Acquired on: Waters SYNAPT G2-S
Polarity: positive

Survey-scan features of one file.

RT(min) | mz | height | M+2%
0.38 | 591.3550 | 5.3e3 | -
0.38 | 792.5652 | 5.2e3 | -
0.38 | 217.1041 | 5.0e3 | -
0.38 | 295.1935 | 4.9e3 | -
0.38 | 746.5241 | 4.8e3 | -
0.38 | 516.2425 | 4.7e3 | -
0.38 | 638.3936 | 4.5e3 | -
0.38 | 726.4458 | 4.5e3 | -
0.38 | 388.2531 | 4.4e3 | -
0.38 | 323.2252 | 4.4e3 | -
0.38 | 395.2056 | 4.3e3 | -
0.38 | 509.3662 | 4.0e3 | -
0.38 | 770.4716 | 3.9e3 | -
0.38 | 972.7161 | 3.9e3 | -
0.38 | 381.2967 | 3.9e3 | -
0.38 | 89.0598 | 3.8e3 | -
0.38 | 303.3039 | 3.8e3 | -
0.38 | 599.4294 | 3.8e3 | -
0.38 | 360.3612 | 3.7e3 | -
0.38 | 839.2852 | 3.7e3 | -
0.38 | 195.1394 | 3.7e3 | -
0.38 | 213.1500 | 3.6e3 | -
0.38 | 221.0916 | 3.6e3 | -
0.38 | 254.1541 | 3.6e3 | -
0.38 | 696.4361 | 3.5e3 | -
0.38 | 121.0284 | 3.5e3 | -
0.38 | 430.3752 | 3.5e3 | -
0.38 | 273.1707 | 3.5e3 | -
0.38 | 97.9689 | 3.4e3 | -
0.38 | 553.3918 | 3.4e3 | -
0.38 | 304.2997 | 3.2e3 | -
0.38 | 324.2431 | 3.2e3 | -
0.38 | 489.2077 | 3.2e3 | -
0.38 | 740.4612 | 3.2e3 | -
0.38 | 658.5067 | 3.1e3 | -
0.38 | 369.3827 | 3.0e3 | -
0.38 | 380.2241 | 3.0e3 | -
0.38 | 505.1820 | 3.0e3 | -
0.38 | 409.3452 | 2.9e3 | -
0.38 | 511.3821 | 2.9e3 | -
0.38 | 283.1741 | 2.9e3 | -
0.38 | 540.4599 | 2.9e3 | -
0.38 | 440.2106 | 2.8e3 | -
0.38 | 339.1973 | 2.8e3 | -
0.38 | 150.1103 | 2.8e3 | -
0.38 | 631.4152 | 2.8e3 | -
0.38 | 621.3679 | 2.8e3 | -
0.38 | 284.2939 | 2.8e3 | -
0.38 | 237.1195 | 2.8e3 | -
0.38 | 814.4994 | 2.8e3 | -
0.38 | 836.5890 | 2.8e3 | -
0.38 | 311.1662 | 2.7e3 | -
0.38 | 221.1379 | 2.7e3 | -
0.38 | 422.2927 | 2.7e3 | -
0.38 | 555.4076 | 2.6e3 | -
0.38 | 367.1887 | 2.6e3 | -
0.38 | 570.4544 | 2.6e3 | -
0.38 | 177.0998 | 2.6e3 | -
0.38 | 467.2449 | 2.5e3 | -
0.38 | 133.1042 | 2.5e3 | -
0.38 | 409.1822 | 2.5e3 | -
0.38 | 504.3029 | 2.5e3 | -
0.38 | 511.2703 | 2.4e3 | -
0.38 | 440.3574 | 2.4e3 | -
0.38 | 678.4757 | 2.4e3 | -
0.38 | 285.0936 | 2.4e3 | -
0.38 | 490.2854 | 2.3e3 | -
0.38 | 271.1888 | 2.3e3 | -
0.38 | 641.4401 | 2.3e3 | -
0.38 | 352.1927 | 2.3e3 | -
0.38 | 790.5504 | 2.3e3 | -
0.38 | 415.3557 | 2.2e3 | -
0.38 | 556.4544 | 2.2e3 | -
0.38 | 350.2088 | 2.2e3 | -
0.38 | 637.4666 | 2.2e3 | -
0.38 | 358.2265 | 2.2e3 | -
0.38 | 709.4223 | 2.1e3 | -
0.38 | 549.3374 | 2.1e3 | -
0.38 | 1016.7420 | 2.1e3 | -
0.38 | 194.1341 | 2.1e3 | -
0.38 | 555.2971 | 2.0e3 | -
0.38 | 78.0339 | 2.0e3 | -
0.38 | 576.4830 | 2.0e3 | -
0.38 | 397.3448 | 2.0e3 | -
0.38 | 281.0885 | 2.0e3 | -
0.38 | 265.1639 | 2.0e3 | -
0.38 | 282.2789 | 2.0e3 | -
0.38 | 316.9289 | 1.9e3 | -
0.38 | 688.4901 | 1.9e3 | -
0.38 | 593.3622 | 1.9e3 | -
0.38 | 790.5869 | 1.9e3 | -
0.38 | 317.1473 | 1.9e3 | -
0.38 | 421.2517 | 1.8e3 | -
0.38 | 381.3506 | 1.8e3 | -
0.38 | 336.3250 | 1.8e3 | -
0.38 | 266.1720 | 1.8e3 | -
0.38 | 125.0684 | 1.8e3 | -
0.38 | 666.3930 | 1.8e3 | -
0.38 | 775.4273 | 1.7e3 | -
0.38 | 353.2658 | 1.7e3 | -
0.38 | 425.3394 | 1.7e3 | -
0.38 | 123.0553 | 1.7e3 | -
0.38 | 268.2631 | 1.7e3 | -
0.38 | 541.2608 | 1.6e3 | -
0.38 | 240.2318 | 1.6e3 | -
0.38 | 540.3742 | 1.6e3 | -
0.38 | 511.3257 | 1.6e3 | -
0.38 | 725.4448 | 1.5e3 | -
0.38 | 326.3777 | 1.5e3 | -
0.38 | 399.3249 | 1.5e3 | -
0.38 | 304.2836 | 1.5e3 | -
0.38 | 417.3356 | 1.4e3 | -
0.38 | 546.3983 | 1.4e3 | -
0.38 | 585.2859 | 1.4e3 | -
0.38 | 241.0683 | 1.4e3 | -
0.38 | 753.4456 | 1.4e3 | -
0.38 | 530.3156 | 1.4e3 | -
0.38 | 159.1166 | 1.3e3 | -
0.38 | 460.1935 | 1.3e3 | -
0.38 | 718.4903 | 1.3e3 | -
0.38 | 283.2626 | 1.3e3 | -
0.38 | 561.2279 | 1.3e3 | -
0.40 | 338.3410 | 1.2e5 | 4
0.40 | 341.3043 | 1.4e4 | -
0.40 | 321.3145 | 1.1e4 | -
0.40 | 411.3610 | 8.5e3 | -
0.40 | 625.4632 | 8.4e3 | -
0.40 | 427.3560 | 8.3e3 | -
0.40 | 313.2730 | 7.3e3 | -
0.40 | 669.4889 | 7.1e3 | -
0.40 | 429.3714 | 6.9e3 | -
0.40 | 531.3488 | 6.8e3 | -
0.40 | 305.1559 | 6.6e3 | -
0.40 | 547.3290 | 6.5e3 | -
0.40 | 437.2345 | 6.3e3 | -
0.40 | 393.2085 | 6.3e3 | -
0.40 | 349.1824 | 6.0e3 | -
0.40 | 360.3229 | 5.9e3 | -
0.40 | 619.4005 | 5.6e3 | -
0.40 | 647.4104 | 5.6e3 | -
0.40 | 271.2626 | 5.5e3 | -
0.40 | 395.3660 | 5.4e3 | -
0.40 | 575.3750 | 5.3e3 | -
0.40 | 443.2960 | 5.3e3 | -
0.40 | 481.2608 | 5.2e3 | -
0.40 | 245.0779 | 5.0e3 | -
0.40 | 525.2866 | 5.0e3 | -
0.40 | 714.5278 | 4.7e3 | -
0.40 | 188.6476 | 4.5e3 | -
0.40 | 802.5738 | 4.4e3 | -
0.40 | 845.5932 | 4.2e3 | -
0.40 | 665.4395 | 3.6e3 | -
0.40 | 413.3757 | 3.6e3 | -
0.40 | 163.0390 | 3.5e3 | -
0.40 | 635.3787 | 3.5e3 | -
0.40 | 332.1920 | 3.4e3 | -
0.40 | 621.4158 | 3.4e3 | -
0.40 | 729.4921 | 3.3e3 | -
0.40 | 823.3113 | 3.3e3 | -
0.40 | 443.3502 | 3.1e3 | -
0.40 | 773.5171 | 3.0e3 | -
0.40 | 467.3555 | 3.0e3 | -
0.40 | 431.3502 | 2.9e3 | -
0.40 | 615.4218 | 2.9e3 | -
0.40 | 679.4083 | 2.9e3 | 74
0.40 | 597.4172 | 2.9e3 | -
0.40 | 577.3890 | 2.8e3 | -
0.40 | 613.3389 | 2.8e3 | -
0.40 | 533.3631 | 2.8e3 | -
0.40 | 399.2699 | 2.8e3 | -
0.40 | 636.3822 | 2.7e3 | -
0.40 | 599.3235 | 2.7e3 | -
0.40 | 643.3480 | 2.7e3 | -
0.40 | 817.5419 | 2.7e3 | -
0.40 | 577.1321 | 2.6e3 | -
0.40 | 365.1563 | 2.6e3 | -
0.40 | 889.6205 | 2.5e3 | -
0.40 | 312.3250 | 2.5e3 | -
0.40 | 687.3745 | 2.5e3 | -
0.40 | 665.3918 | 2.4e3 | -
0.40 | 861.5690 | 2.4e3 | -
0.40 | 731.4016 | 2.4e3 | -
0.40 | 265.2521 | 2.3e3 | -
0.40 | 709.4677 | 2.3e3 | -
0.40 | 657.3650 | 2.3e3 | -
0.40 | 489.3377 | 2.2e3 | -
0.40 | 497.2348 | 2.2e3 | -
0.40 | 167.9938 | 2.2e3 | -
0.40 | 116.0785 | 2.1e3 | -
0.40 | 637.3883 | 2.0e3 | -
0.40 | 598.4176 | 2.0e3 | -
0.40 | 526.4311 | 2.0e3 | -
0.40 | 622.3660 | 2.0e3 | -
0.40 | 707.4539 | 1.9e3 | -
0.40 | 300.2963 | 1.9e3 | -
0.40 | 399.3607 | 1.9e3 | -
0.40 | 335.1658 | 1.9e3 | -
0.40 | 643.4618 | 1.9e3 | -
0.40 | 365.1052 | 1.8e3 | -
0.40 | 568.4912 | 1.8e3 | -
